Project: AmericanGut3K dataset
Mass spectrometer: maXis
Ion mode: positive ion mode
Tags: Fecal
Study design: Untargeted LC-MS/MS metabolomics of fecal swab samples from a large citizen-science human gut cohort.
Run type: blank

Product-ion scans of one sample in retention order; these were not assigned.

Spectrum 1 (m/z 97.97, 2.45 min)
MZ: 74.95, 77.00, 78.00, 78.98, 82.00, 86.01, 87.00, 90.01, 90.95, 95.93, 96.01, 96.04, 96.09, 97.97
Int.: 5, 7, 8, 6, 9, 9, 100, 8, 5, 4, 7, 5, 5, 17

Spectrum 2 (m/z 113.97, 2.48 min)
MZ: 89.95, 90.95, 91.95, 95.03, 96.04, 100.94, 101.00, 101.51, 102.51, 108.96, 113.94, 113.96
Int.: 1, 64, 1, 1, 1, 27, 1, 1, 1, 6, 2, 100

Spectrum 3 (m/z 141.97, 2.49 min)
MZ: 90.95, 97.97, 98.97, 108.96, 113.96, 114.93, 115.98, 118.94, 118.96, 124.95, 128.93, 131.98, 133.98, 141.95
Int.: 4, 100, 7, 4, 32, 2, 9, 9, 2, 2, 3, 6, 3, 16

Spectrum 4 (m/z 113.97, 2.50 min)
MZ: 87.04, 90.95, 91.95, 95.03, 99.94, 100.94, 102.96, 108.29, 108.96, 110.02, 113.94, 113.96
Int.: 1, 38, 2, 2, 1, 23, 1, 1, 4, 1, 2, 100

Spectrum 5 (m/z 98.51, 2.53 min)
MZ: 78.00, 78.50, 80.97, 86.01, 87.00, 87.51, 88.96, 89.00, 89.51, 90.95, 95.01, 96.01, 98.51, 98.65
Int.: 7, 3, 3, 6, 100, 3, 3, 4, 5, 5, 3, 37, 35, 4

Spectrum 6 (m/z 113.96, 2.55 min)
MZ: 76.89, 88.95, 90.95, 91.95, 100.00, 100.94, 101.95, 103.51, 108.96, 113.96
Int.: 1, 1, 36, 2, 1, 20, 1, 1, 1, 100

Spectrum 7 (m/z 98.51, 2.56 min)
MZ: 78.00, 83.00, 86.01, 87.00, 88.01, 89.51, 89.65, 90.51, 90.95, 91.29, 92.99, 96.01, 96.51, 98.51
Int.: 28, 12, 7, 100, 8, 5, 5, 4, 6, 4, 4, 17, 6, 93

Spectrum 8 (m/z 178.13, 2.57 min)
MZ: 91.05, 119.05, 131.01, 134.96, 136.93, 149.01, 153.96, 154.46, 156.97, 158.96, 161.13, 166.04, 177.96, 178.12
Int.: 11, 26, 6, 5, 11, 6, 6, 6, 5, 6, 6, 9, 5, 100

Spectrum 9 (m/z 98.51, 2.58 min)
MZ: 78.00, 79.00, 83.00, 86.01, 87.00, 87.51, 88.00, 89.00, 89.51, 92.53, 96.01, 97.01, 98.51
Int.: 14, 4, 12, 4, 100, 11, 4, 7, 9, 4, 59, 4, 42

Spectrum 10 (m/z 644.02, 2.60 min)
MZ: 288.49, 327.51, 415.91, 460.69, 480.35, 481.76, 535.68, 554.34, 588.90, 594.78, 602.02, 622.52, 640.98, 644.01
Int.: 8, 7, 7, 7, 8, 7, 7, 9, 10, 8, 19, 7, 8, 100

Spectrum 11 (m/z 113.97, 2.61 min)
MZ: 84.98, 90.95, 100.94, 113.96
Int.: 1, 34, 19, 100

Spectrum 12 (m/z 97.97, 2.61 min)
MZ: 78.00, 78.07, 78.50, 81.96, 86.00, 87.00, 87.51, 87.86, 90.01, 90.18, 95.51, 96.01, 97.97, 98.00
Int.: 27, 13, 9, 6, 11, 100, 19, 13, 9, 6, 10, 65, 21, 9

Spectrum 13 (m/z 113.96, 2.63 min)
MZ: 90.95, 91.94, 99.01, 100.94, 101.94, 102.51, 108.96, 113.96, 114.09
Int.: 48, 1, 1, 27, 1, 1, 5, 100, 1

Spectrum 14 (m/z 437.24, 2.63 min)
MZ: 115.96, 156.98, 170.04, 197.93, 201.87, 230.90, 342.80, 351.96, 398.91, 405.51, 411.90, 437.15, 437.19, 437.24
Int.: 9, 10, 10, 8, 14, 10, 9, 8, 9, 12, 10, 13, 9, 100

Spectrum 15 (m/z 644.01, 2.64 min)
MZ: 186.06, 242.96, 314.05, 407.68, 440.55, 524.89, 547.86, 569.83, 602.03, 603.02, 641.00, 641.73, 643.96, 644.02
Int.: 9, 9, 11, 8, 8, 9, 9, 9, 11, 9, 21, 9, 13, 100

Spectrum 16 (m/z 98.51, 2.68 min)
MZ: 78.00, 79.00, 83.00, 87.00, 87.51, 88.51, 89.51, 96.01, 96.51, 98.51
Int.: 31, 31, 9, 100, 11, 11, 8, 34, 9, 33

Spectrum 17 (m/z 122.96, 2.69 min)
MZ: 79.06, 81.94, 90.95, 99.95, 100.94, 109.94, 112.03, 113.94, 113.96, 114.96, 115.95, 117.96, 122.96, 123.15
Int.: 5, 5, 17, 45, 4, 4, 5, 5, 100, 6, 13, 9, 24, 6

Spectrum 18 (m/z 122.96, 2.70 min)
MZ: 90.95, 99.95, 100.95, 101.67, 104.51, 113.96, 114.32, 114.95, 117.96, 122.95, 122.96, 123.08
Int.: 18, 52, 13, 4, 6, 100, 3, 4, 6, 4, 28, 8

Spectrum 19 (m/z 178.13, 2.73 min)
MZ: 91.05, 128.95, 131.93, 134.96, 136.93, 139.98, 145.07, 147.52, 154.94, 155.97, 158.93, 169.98, 175.93, 178.12
Int.: 8, 8, 6, 10, 6, 6, 5, 4, 10, 5, 7, 6, 6, 100

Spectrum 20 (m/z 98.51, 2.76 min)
MZ: 78.00, 83.00, 86.01, 87.00, 87.50, 88.00, 88.95, 90.95, 91.51, 91.95, 96.01, 96.51, 97.01, 98.51
Int.: 31, 9, 11, 100, 24, 3, 6, 4, 5, 3, 22, 4, 12, 88

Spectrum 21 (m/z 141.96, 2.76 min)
MZ: 74.95, 90.95, 97.97, 98.97, 100.94, 113.96, 115.98, 118.94, 121.97, 131.47, 131.97, 132.74, 141.95, 142.08
Int.: 3, 4, 100, 10, 7, 37, 10, 5, 3, 3, 16, 5, 14, 3

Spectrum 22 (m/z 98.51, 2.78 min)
MZ: 78.00, 78.50, 79.00, 86.01, 87.00, 87.51, 95.98, 96.01, 96.51, 98.51
Int.: 20, 10, 11, 8, 100, 11, 8, 35, 7, 72

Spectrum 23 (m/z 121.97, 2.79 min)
MZ: 90.95, 97.95, 99.95, 100.92, 109.94, 111.97, 113.96, 115.94, 117.96
Int.: 10, 5, 57, 6, 16, 11, 100, 8, 10

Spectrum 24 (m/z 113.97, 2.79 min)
MZ: 85.31, 90.00, 90.95, 91.95, 92.75, 99.95, 100.94, 101.51, 101.94, 103.51, 108.96, 113.96
Int.: 1, 2, 58, 1, 1, 1, 26, 2, 1, 1, 4, 100

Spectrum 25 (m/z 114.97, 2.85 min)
MZ: 90.92, 90.95, 91.94, 91.99, 92.95, 97.97, 100.83, 100.94, 101.00, 101.94, 108.96, 114.96
Int.: 3, 100, 5, 2, 5, 2, 2, 42, 2, 3, 9, 26

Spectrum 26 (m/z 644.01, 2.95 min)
MZ: 117.07, 118.07, 363.37, 409.68, 467.34, 533.45, 533.61, 544.84, 567.09, 590.84, 594.87, 641.00, 641.51, 644.01
Int.: 9, 8, 8, 8, 8, 9, 8, 9, 11, 8, 8, 14, 11, 100

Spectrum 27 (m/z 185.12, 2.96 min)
MZ: 98.97, 113.96, 117.98, 120.00, 127.97, 141.96, 142.96, 143.95, 149.99, 157.98, 160.97, 161.97, 163.94, 185.11
Int.: 5, 3, 7, 3, 4, 4, 4, 10, 3, 3, 3, 3, 5, 100

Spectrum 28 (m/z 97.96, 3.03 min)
MZ: 77.00, 78.00, 83.00, 86.01, 87.00, 87.50, 88.50, 90.95, 96.01, 97.97
Int.: 9, 32, 8, 15, 100, 9, 7, 12, 47, 12

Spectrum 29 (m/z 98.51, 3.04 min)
MZ: 78.00, 84.95, 87.00, 87.51, 88.00, 89.51, 96.01, 96.51, 97.00, 98.25, 98.51
Int.: 40, 6, 100, 7, 13, 11, 15, 6, 7, 5, 58

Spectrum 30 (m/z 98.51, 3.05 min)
MZ: 78.00, 83.00, 86.01, 86.51, 86.92, 86.98, 87.00, 89.50, 90.95, 91.03, 95.01, 96.01, 97.01, 98.51
Int.: 36, 15, 5, 7, 6, 5, 100, 12, 6, 5, 6, 34, 6, 78
